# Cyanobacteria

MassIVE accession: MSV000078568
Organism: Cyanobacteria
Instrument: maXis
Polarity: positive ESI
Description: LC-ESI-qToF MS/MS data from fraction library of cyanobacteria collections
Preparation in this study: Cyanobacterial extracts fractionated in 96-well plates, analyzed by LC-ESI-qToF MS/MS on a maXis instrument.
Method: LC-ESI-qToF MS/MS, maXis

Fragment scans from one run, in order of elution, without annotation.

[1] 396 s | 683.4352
strong (>30%): 683.435
medium (5-30%): 90.976 105.111 200.093 317.211 323.273 333.214 335.127 337.149 343.158 349.295 441.046 644.356 647.345

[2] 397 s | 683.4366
strong (>30%): 683.432
medium (5-30%): 333.192
weak (<5%): 210.201 265.264 266.123 274.138 277.950 337.263 359.309 397.125 512.814 571.399 617.758 681.885

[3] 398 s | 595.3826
strong (>30%): 595.383
medium (5-30%): 135.087 301.143 317.171 333.206 337.248 354.278 509.200 573.666
weak (<5%): 163.073 324.229 382.268 436.401 579.362

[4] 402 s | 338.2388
strong (>30%): 235.130 338.235
medium (5-30%): 150.100 151.099 159.070 221.156 223.128 236.129 246.130 249.151 299.214 317.661 319.221 332.332

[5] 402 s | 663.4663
strong (>30%): 663.461
medium (5-30%): 160.033 184.078 265.167 278.057 279.156 301.135 313.204 439.213 465.103 582.347 586.494 587.189 661.451

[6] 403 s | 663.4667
strong (>30%): 663.464
medium (5-30%): 178.975 191.111 269.962 305.144 325.165 338.236 342.300 371.160 376.243 399.099 415.336 595.367 654.153

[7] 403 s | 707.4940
strong (>30%): 707.492
medium (5-30%): 121.027 179.106 209.123 245.116 247.211 269.171 301.172 318.268 355.129 362.189 521.435 534.335 671.576

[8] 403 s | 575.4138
strong (>30%): 575.412
medium (5-30%): 177.110 247.205 255.151 276.072 289.147 297.237 311.209 316.158 336.262 352.284 398.217 497.954 498.296

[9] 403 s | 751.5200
strong (>30%): 751.519
medium (5-30%): 226.950 247.218 263.125 289.848 297.243 323.229 354.878 395.212 464.296 467.406 490.847 592.258 674.395

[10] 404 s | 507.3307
strong (>30%): 507.327
medium (5-30%): 118.076 127.041 142.995 177.111 235.127 259.108 296.216 360.248 475.787 487.313
weak (<5%): 144.073 265.157 313.091

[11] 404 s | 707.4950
strong (>30%): 707.492
medium (5-30%): 297.240 337.164 341.284 355.222 381.271 445.281 548.991 571.247 629.957 660.322 664.282
weak (<5%): 226.087 465.218

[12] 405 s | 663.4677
strong (>30%): 663.464
medium (5-30%): 239.074 247.143 269.204 297.244 341.269 342.289 352.150 388.255 486.742 537.302 661.453
weak (<5%): 237.109 453.119

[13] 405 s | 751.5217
strong (>30%): 751.517
medium (5-30%): 189.031 263.148 269.099 271.163 347.111 377.162 426.204 473.302 589.273 601.727 623.346 655.253 703.228

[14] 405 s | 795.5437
strong (>30%): 795.541
medium (5-30%): 211.033 218.112 273.071 297.172 341.264 369.158 383.205 419.178 429.292 439.212 479.053 481.172 506.057

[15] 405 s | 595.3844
strong (>30%): 595.381
weak (<5%): 159.118 183.210 269.179 288.917 297.239 315.285 327.204 331.201 415.262 420.981 433.361 504.406 578.697

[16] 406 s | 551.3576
strong (>30%): 551.355
weak (<5%): 158.052 185.054 186.095 199.092 219.083 287.147 367.180 367.218 371.227 425.214 465.244 486.724 508.343

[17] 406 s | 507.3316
strong (>30%): 507.328
weak (<5%): 98.971 111.043 153.129 172.070 230.118 243.117 293.171 297.008 381.184 422.222 423.239 435.231 468.896

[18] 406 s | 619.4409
strong (>30%): 619.438
medium (5-30%): 156.144 195.105 223.137 224.107 297.240 398.713 617.421
weak (<5%): 238.970 291.220 320.222 405.266 465.742 599.229

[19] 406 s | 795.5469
strong (>30%): 795.542
medium (5-30%): 171.079 182.115 207.965 211.033 331.139 333.207 464.159 481.701 503.017 521.331 596.976 727.491 793.235

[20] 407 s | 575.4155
strong (>30%): 575.412
medium (5-30%): 573.392
weak (<5%): 133.089 151.089 190.086 255.163 297.236 315.013 335.244 394.172 506.191 519.442 538.303 542.342

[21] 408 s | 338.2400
strong (>30%): 177.126 178.129 319.284 320.230
medium (5-30%): 93.072 121.066 151.097 155.108 195.099 219.133 257.183 277.207 319.218 320.262

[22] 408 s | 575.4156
strong (>30%): 575.410
weak (<5%): 121.066 262.022 291.228 297.242 328.160 365.206 419.006 492.998 502.034 508.355 513.002 531.054 573.398

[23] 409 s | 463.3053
strong (>30%): 463.301
medium (5-30%): 460.398 461.274 461.402
weak (<5%): 127.032 172.072 191.178 325.207 337.161 342.244 377.193 419.173 421.230 458.067

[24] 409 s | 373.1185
strong (>30%): 105.068 147.116 201.043 204.020 227.081 255.109 261.146 271.014 279.229 299.110 337.203 371.117 371.254 373.115

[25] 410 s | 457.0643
strong (>30%): 189.052
medium (5-30%): 190.054 269.019 271.014 290.999 292.001 292.995 309.006 457.063
weak (<5%): 311.007 371.079 441.320 454.291 455.336

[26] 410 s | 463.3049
strong (>30%): 460.399 463.302
medium (5-30%): 461.399
weak (<5%): 127.035 131.087 144.104 156.075 162.109 175.148 292.997 315.286 337.164 431.271 460.682

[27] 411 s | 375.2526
strong (>30%): 375.249
medium (5-30%): 105.070 166.107 180.098 181.082 193.083 195.123 218.096 289.145 297.237 315.196 339.121 347.196 359.270

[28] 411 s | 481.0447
strong (>30%): 211.031
medium (5-30%): 121.062 144.939 172.090 210.966 212.034 228.060 330.993 395.311 401.272 404.256 465.378 479.044 481.047

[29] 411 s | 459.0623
strong (>30%): 189.052
medium (5-30%): 190.056 290.999 292.996 311.006 457.058 457.271 457.313 459.063
weak (<5%): 191.061 292.004 293.997 315.182 456.231

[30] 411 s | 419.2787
strong (>30%): 419.276
weak (<5%): 133.087 153.091 155.066 177.116 199.126 239.147 240.151 282.026 293.136 316.987 334.173 341.200 387.756

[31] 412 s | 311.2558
strong (>30%): 311.254
medium (5-30%): 121.103 133.064 148.049 177.999 183.129 194.011 220.147 221.123 269.008 269.053 290.068 293.216 309.238

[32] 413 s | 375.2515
strong (>30%): 375.251
medium (5-30%): 195.123 196.124 289.178 297.268 373.240
weak (<5%): 155.086 171.084 217.122 238.020 295.169 316.190 355.268 359.188

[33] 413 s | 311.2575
strong (>30%): 311.256
medium (5-30%): 97.990 123.010 135.057 205.014 235.139 249.184 260.224 269.011 270.070 288.143 293.185 309.122 309.237

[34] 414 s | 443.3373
strong (>30%): 443.334
weak (<5%): 170.975 205.088 213.161 243.164 251.114 290.147 293.212 343.207 375.252 386.700 390.766 437.280 441.320

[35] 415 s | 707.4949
strong (>30%): 707.492
weak (<5%): 167.073 234.899 264.742 355.281 366.277 415.001 442.272 445.287 467.265 500.045 527.307 619.506 704.546

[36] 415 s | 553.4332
strong (>30%): 551.356
medium (5-30%): 133.086 154.097 168.142 171.058 177.113 184.078 272.266 357.132 371.228 380.172 407.353 487.360 553.433

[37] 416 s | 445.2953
strong (>30%): 443.336 445.294
weak (<5%): 293.208 442.784

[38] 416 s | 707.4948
strong (>30%): 707.492
weak (<5%): 157.108 185.128 242.230 269.096 300.299 311.259 340.682 417.257 445.288 495.307 545.388 703.645 705.325

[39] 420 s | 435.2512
strong (>30%): 435.248
medium (5-30%): 221.189 241.155 307.164 421.350
weak (<5%): 108.045 123.082 155.111 172.131 242.157 308.163 351.229 417.249 433.284

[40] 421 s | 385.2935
strong (>30%): 385.292
medium (5-30%): 133.089 148.061 149.063 196.032 214.191 221.082 234.155 251.183 270.315 307.073 369.196 383.217 383.253

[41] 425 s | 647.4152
strong (>30%): 647.412
medium (5-30%): 243.878 270.312 311.252 355.274 359.216 360.225 467.354
weak (<5%): 128.950 182.190 231.152 577.423 592.787 645.390

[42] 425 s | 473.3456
strong (>30%): 473.346
medium (5-30%): 189.048 227.178 259.285 264.108 274.179 360.260 375.217 396.686 411.250 439.805 471.307 471.339 471.719

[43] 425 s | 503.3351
strong (>30%): 503.331
medium (5-30%): 261.124 275.207 292.072 317.073 319.128 371.249 373.300 394.184 443.290 493.705 495.192 500.347 501.338

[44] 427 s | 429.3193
strong (>30%): 429.320
medium (5-30%): 161.130 171.077 175.107 226.951 227.235 317.211 328.266 338.057 375.268 390.207 399.684 410.303 427.299

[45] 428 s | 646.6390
strong (>30%): 311.256
medium (5-30%): 111.053 243.129 270.317 271.327 311.691 312.257 359.219 360.236 361.235 493.147 575.415 639.575 646.632

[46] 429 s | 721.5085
strong (>30%): 721.500
medium (5-30%): 139.006 147.114 152.126 154.121 183.107 243.949 327.268 355.287 459.194 558.800 669.664 718.433 719.872

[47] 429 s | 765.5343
strong (>30%): 765.530
medium (5-30%): 48.994 145.062 261.211 313.279 314.879 353.182 379.253 381.209 426.102 491.302 633.403 748.295 763.509

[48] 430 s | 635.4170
strong (>30%): 633.453
medium (5-30%): 186.104 219.209 236.151 240.128 275.200 311.257 312.262 349.276 377.326 465.098 578.592 583.322 635.415

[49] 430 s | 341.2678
strong (>30%): 341.265
medium (5-30%): 95.088 172.119 183.121 207.102 211.103 217.126 261.137 261.865 300.172 305.269 320.234 325.233 339.247

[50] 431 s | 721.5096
strong (>30%): 721.505
medium (5-30%): 124.010 226.955 295.042 303.159 343.210 355.286 356.280 357.944 373.230 392.822 459.335 600.131 706.626

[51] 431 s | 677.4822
strong (>30%): 677.482
medium (5-30%): 125.060 156.035 187.091 311.254 312.285 313.112 351.243 355.279 357.188 362.307 365.074 409.319 422.359

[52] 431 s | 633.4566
strong (>30%): 633.452
medium (5-30%): 249.178 258.278 311.251 341.266 343.228 345.204 348.284 349.179 355.276 421.926 543.646 631.352 631.411

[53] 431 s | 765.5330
strong (>30%): 765.533
medium (5-30%): 135.053 211.033 226.941 251.151 288.921 289.757 355.280 390.891 441.225 490.675 595.785 711.491 719.413

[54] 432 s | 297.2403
strong (>30%): 297.239
medium (5-30%): 117.073 139.114 146.109 148.122 150.081 151.116 168.052 233.062 249.196 267.131 275.183 279.225 295.220

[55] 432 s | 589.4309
strong (>30%): 589.425
medium (5-30%): 133.091 181.082 185.128 286.318 294.130 295.104 311.260 312.259 391.199 433.272 455.172 587.275 587.437

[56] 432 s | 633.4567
strong (>30%): 633.453
medium (5-30%): 223.134 297.234 298.254 311.256 312.252 342.211 345.232 349.176 355.278 422.359 471.136 535.717 631.423

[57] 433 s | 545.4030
strong (>30%): 545.400
medium (5-30%): 145.021 219.846 229.111 275.104 275.157 311.188 311.273 431.273 476.273 501.024 541.847 543.316 543.386

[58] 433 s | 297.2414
strong (>30%): 297.240
medium (5-30%): 151.109 153.965 158.967 169.088 171.144 177.161 192.183 208.931 208.980 233.197 249.185 265.134 279.226

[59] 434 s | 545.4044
strong (>30%): 545.401
medium (5-30%): 159.030 235.136 242.193 258.284 287.269 297.238 312.749 338.247 414.149 433.326 543.294 543.325 543.384

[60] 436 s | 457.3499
strong (>30%): 457.349
medium (5-30%): 107.050 157.100 171.063 217.125 257.183 263.061 292.992 310.213 337.205 360.230 375.255 455.227 455.333
